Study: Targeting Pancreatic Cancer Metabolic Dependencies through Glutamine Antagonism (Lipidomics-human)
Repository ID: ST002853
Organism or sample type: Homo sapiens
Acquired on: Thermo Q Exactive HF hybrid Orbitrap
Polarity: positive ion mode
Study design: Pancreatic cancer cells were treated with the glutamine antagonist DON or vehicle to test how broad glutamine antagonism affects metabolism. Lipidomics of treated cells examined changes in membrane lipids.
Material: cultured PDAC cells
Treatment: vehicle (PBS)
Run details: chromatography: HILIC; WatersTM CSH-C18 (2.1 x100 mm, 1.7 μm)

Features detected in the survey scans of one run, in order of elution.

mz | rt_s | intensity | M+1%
121.4573 | 141 | 6.0e4 | -
902.5740 | 141 | 5.8e4 | -
504.3869 | 141 | 5.5e4 | -
555.5338 | 141 | 5.2e4 | -
601.5182 | 141 | 5.1e4 | -
735.4984 | 141 | 4.4e4 | -
630.6170 | 141 | 4.3e4 | -
214.0990 | 141 | 3.4e4 | -
701.5746 | 141 | 3.1e4 | -
880.5894 | 143 | 1.1e5 | 47
582.5083 | 143 | 1.0e5 | 48
549.4870 | 143 | 1.0e5 | 46
621.3088 | 143 | 9.8e4 | -
594.5810 | 143 | 9.6e4 | -
520.5082 | 143 | 8.4e4 | -
629.5494 | 143 | 6.5e4 | -
556.4926 | 143 | 6.3e4 | -
898.7243 | 143 | 5.6e4 | -
77.7709 | 143 | 5.4e4 | -
552.5340 | 143 | 4.7e4 | -
77.7726 | 144 | 1.7e5 | -
540.4249 | 144 | 1.6e5 | 36
568.4929 | 144 | 1.4e5 | -
680.4787 | 144 | 1.3e5 | -
355.2263 | 144 | 1.3e5 | -
376.3129 | 144 | 1.2e5 | 54
294.8606 | 144 | 1.2e5 | -
638.3352 | 144 | 1.1e5 | -
568.4562 | 144 | 7.9e4 | -
751.5451 | 144 | 5.4e4 | -
700.5261 | 144 | 5.3e4 | -
510.4875 | 146 | 1.6e5 | -
800.6509 | 146 | 1.5e5 | 43
272.6875 | 146 | 1.4e5 | -
77.7394 | 146 | 1.4e5 | -
77.7492 | 146 | 1.3e5 | -
121.4802 | 146 | 1.3e5 | -
496.3778 | 146 | 1.2e5 | -
270.1954 | 146 | 1.0e5 | -
730.5738 | 146 | 9.5e4 | -
601.3823 | 146 | 9.0e4 | -
822.6359 | 146 | 8.9e4 | -
463.4245 | 146 | 8.7e4 | -
793.5934 | 146 | 6.2e4 | -
536.5026 | 146 | 5.4e4 | -
341.3043 | 146 | 4.8e4 | -
812.6153 | 148 | 1.7e5 | 59
402.3361 | 148 | 1.5e5 | -
766.5367 | 148 | 1.5e5 | -
724.5256 | 148 | 1.5e5 | 55
796.6198 | 148 | 1.5e5 | 72
795.6075 | 148 | 1.5e5 | -
809.5870 | 148 | 1.4e5 | -
800.6143 | 148 | 1.3e5 | -
393.2968 | 148 | 1.2e5 | -
441.7870 | 148 | 1.2e5 | -
480.3364 | 148 | 1.1e5 | -
435.3935 | 148 | 9.4e4 | -
780.5513 | 148 | 9.3e4 | -
478.2996 | 148 | 9.2e4 | -
802.6668 | 148 | 9.0e4 | -
742.5367 | 148 | 8.7e4 | -
820.6205 | 148 | 8.0e4 | -
429.3720 | 148 | 7.6e4 | -
760.2004 | 148 | 7.3e4 | -
240.1422 | 148 | 5.9e4 | -
500.3938 | 148 | 5.6e4 | -
810.5986 | 150 | 1.8e5 | 57
520.3677 | 150 | 1.7e5 | 40
121.4592 | 150 | 1.6e5 | -
637.3041 | 150 | 1.4e5 | -
870.6929 | 150 | 1.1e5 | -
461.4091 | 150 | 1.1e5 | -
750.5417 | 150 | 1.1e5 | -
544.3669 | 150 | 1.1e5 | -
748.5258 | 150 | 1.1e5 | 68
734.4958 | 150 | 9.1e4 | -
760.9606 | 150 | 8.8e4 | -
732.9074 | 150 | 8.7e4 | -
836.6145 | 150 | 8.1e4 | -
451.3883 | 152 | 1.8e5 | -
774.6001 | 152 | 1.8e5 | 48
742.5737 | 152 | 1.7e5 | 74
121.5031 | 152 | 1.4e5 | -
399.3576 | 152 | 1.4e5 | -
376.3205 | 152 | 1.3e5 | -
700.5707 | 152 | 1.1e5 | -
433.3781 | 152 | 1.1e5 | -
382.3677 | 152 | 1.0e5 | -
77.7286 | 152 | 1.0e5 | -
371.1006 | 152 | 9.7e4 | -
842.6619 | 152 | 9.4e4 | -
356.3513 | 152 | 9.1e4 | -
752.5571 | 152 | 9.0e4 | -
806.5680 | 152 | 7.0e4 | -
728.5576 | 152 | 6.5e4 | -
369.2996 | 154 | 1.7e5 | -
692.5220 | 154 | 1.4e5 | -
706.5728 | 154 | 1.4e5 | -
386.3411 | 154 | 1.3e5 | -
688.4897 | 154 | 1.3e5 | -
299.3135 | 154 | 1.2e5 | -
340.3206 | 154 | 1.1e5 | -
297.0822 | 154 | 1.1e5 | -
702.5054 | 154 | 1.1e5 | -
324.3258 | 154 | 1.0e5 | -
676.4898 | 154 | 1.0e5 | -
792.5890 | 154 | 1.0e5 | -
486.2016 | 154 | 9.9e4 | -
77.7684 | 154 | 9.6e4 | -
350.2061 | 154 | 8.7e4 | -
767.5392 | 154 | 8.3e4 | -
194.1432 | 154 | 8.0e4 | -
776.5780 | 154 | 7.1e4 | -
358.3097 | 156 | 1.7e5 | -
702.5417 | 156 | 1.6e5 | -
421.3160 | 156 | 1.4e5 | -
813.6828 | 156 | 1.3e5 | -
550.2319 | 156 | 1.3e5 | -
331.2470 | 156 | 1.3e5 | -
442.2942 | 156 | 1.2e5 | -
506.2532 | 156 | 1.2e5 | -
334.3101 | 156 | 1.1e5 | -
664.5262 | 156 | 1.1e5 | -
426.2993 | 156 | 1.1e5 | -
313.2366 | 156 | 1.1e5 | -
704.5563 | 156 | 1.0e5 | -
281.2473 | 156 | 1.0e5 | -
354.2421 | 156 | 9.5e4 | -
77.7628 | 156 | 9.3e4 | -
380.3367 | 156 | 9.1e4 | -
370.3311 | 156 | 8.8e4 | -
121.4381 | 156 | 8.7e4 | -
397.3419 | 156 | 8.7e4 | -
403.3403 | 156 | 8.0e4 | -
77.7966 | 156 | 7.2e4 | -
214.1589 | 157 | 1.8e5 | -
324.2893 | 157 | 1.8e5 | -
199.9655 | 157 | 1.7e5 | -
121.5481 | 157 | 1.6e5 | -
352.2628 | 157 | 1.6e5 | -
341.3155 | 157 | 1.5e5 | -
364.2839 | 157 | 1.4e5 | -
338.2285 | 157 | 1.3e5 | -
297.2423 | 157 | 1.3e5 | -
339.2315 | 157 | 1.3e5 | -
312.2318 | 157 | 1.3e5 | -
385.2731 | 157 | 1.3e5 | -
205.0858 | 157 | 1.2e5 | -
273.2038 | 157 | 1.2e5 | -
674.5107 | 157 | 1.2e5 | -
375.2423 | 157 | 1.2e5 | -
705.5881 | 157 | 1.1e5 | -
783.5712 | 157 | 1.0e5 | -
768.5525 | 157 | 1.0e5 | -
264.6719 | 157 | 9.7e4 | -
121.5146 | 157 | 8.7e4 | -
396.3312 | 157 | 8.7e4 | -
811.6666 | 157 | 8.0e4 | -
283.1611 | 157 | 7.1e4 | -
342.2998 | 159 | 1.8e5 | -
382.3098 | 159 | 1.7e5 | -
95.0860 | 159 | 1.4e5 | -
345.2319 | 159 | 1.3e5 | -
277.1795 | 159 | 1.3e5 | -
158.0963 | 159 | 1.3e5 | -
485.8447 | 159 | 1.1e5 | -
291.2524 | 159 | 1.1e5 | -
307.1899 | 159 | 1.1e5 | -
343.2951 | 159 | 1.1e5 | -
133.0649 | 159 | 8.7e4 | -
77.7792 | 159 | 8.6e4 | -
399.2271 | 159 | 8.3e4 | -
362.1593 | 159 | 8.2e4 | -
349.2266 | 161 | 1.8e5 | -
148.9901 | 161 | 1.8e5 | -
314.2474 | 161 | 1.7e5 | -
292.2631 | 161 | 1.6e5 | -
508.1795 | 161 | 1.5e5 | -
430.2847 | 161 | 1.4e5 | -
375.3098 | 161 | 1.2e5 | -
236.1127 | 161 | 1.2e5 | -
77.7761 | 161 | 1.2e5 | -
442.3366 | 161 | 1.1e5 | -
363.3101 | 161 | 1.1e5 | -
331.1081 | 161 | 1.1e5 | -
271.2265 | 161 | 9.8e4 | -
103.0546 | 161 | 9.3e4 | -
328.2129 | 161 | 8.9e4 | -
121.5371 | 161 | 8.1e4 | -
413.3368 | 161 | 6.7e4 | -
485.3577 | 163 | 1.6e5 | -
359.2110 | 163 | 1.4e5 | -
394.1462 | 163 | 1.4e5 | -
702.5615 | 163 | 1.3e5 | -
326.2111 | 163 | 1.2e5 | -
460.2682 | 163 | 1.2e5 | -
191.1429 | 163 | 1.1e5 | -
254.2475 | 163 | 1.1e5 | -
327.0077 | 163 | 1.0e5 | -
